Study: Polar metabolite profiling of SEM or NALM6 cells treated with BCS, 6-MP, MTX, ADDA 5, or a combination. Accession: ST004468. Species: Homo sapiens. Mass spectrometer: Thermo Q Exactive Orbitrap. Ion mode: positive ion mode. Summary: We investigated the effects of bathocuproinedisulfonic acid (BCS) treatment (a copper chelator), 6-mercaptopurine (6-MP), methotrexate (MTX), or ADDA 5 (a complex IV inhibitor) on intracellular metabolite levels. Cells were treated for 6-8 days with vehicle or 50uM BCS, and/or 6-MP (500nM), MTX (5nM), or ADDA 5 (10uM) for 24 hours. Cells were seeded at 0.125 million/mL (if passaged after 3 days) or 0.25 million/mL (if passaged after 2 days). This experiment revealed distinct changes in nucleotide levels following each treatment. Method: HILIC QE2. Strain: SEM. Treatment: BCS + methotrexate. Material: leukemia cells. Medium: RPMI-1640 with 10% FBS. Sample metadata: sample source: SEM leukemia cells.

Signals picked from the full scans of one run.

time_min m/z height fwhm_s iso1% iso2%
11.15 479.114 6.0e5 15 - -
11.15 589.010 3.9e5 16 - -
11.15 275.040 2.8e5 15 - -
11.15 409.108 2.6e5 19 - -
11.15 97.029 2.4e5 15 - -
11.15 370.097 2.3e5 25 - -
11.15 252.071 2.3e5 18 - -
11.15 753.970 1.8e5 12 - -
11.15 364.087 1.7e5 21 - -
11.15 81.999 1.5e5 9 - -
11.15 521.125 1.3e5 26 - -
11.15 266.134 1.2e5 18 - -
11.15 97.991 1.2e5 20 - -
11.15 141.018 1.2e5 24 - -
11.15 261.061 1.2e5 19 - -
11.15 216.050 1.1e5 19 - -
11.17 461.104 7.3e5 13 - -
11.17 422.036 5.9e5 16 - -
11.17 480.098 2.5e5 58 - -
11.17 547.000 2.1e5 19 - -
11.17 175.072 1.6e5 46 - -
11.17 398.093 1.4e5 16 - -
11.17 560.925 1.3e5 15 - -
11.17 227.183 1.3e5 10 - -
11.17 246.985 1.3e5 7 - -
11.17 305.050 1.2e5 18 - -
11.17 476.102 1.1e5 10 - -
11.20 333.093 1.3e6 13 14 -
11.20 291.130 7.3e5 12 - -
11.20 277.066 4.9e5 29 - -
11.20 268.066 2.6e5 12 - -
11.20 759.974 2.1e5 13 - -
11.20 579.130 1.7e5 15 - -
11.20 589.044 1.7e5 18 - -
11.20 436.107 1.7e5 35 - -
11.20 507.964 1.4e5 15 - -
11.20 407.093 1.2e5 13 - -
11.20 367.069 1.2e5 9 - -
11.20 380.082 1.2e5 21 - -
11.20 183.077 1.2e5 40 - -
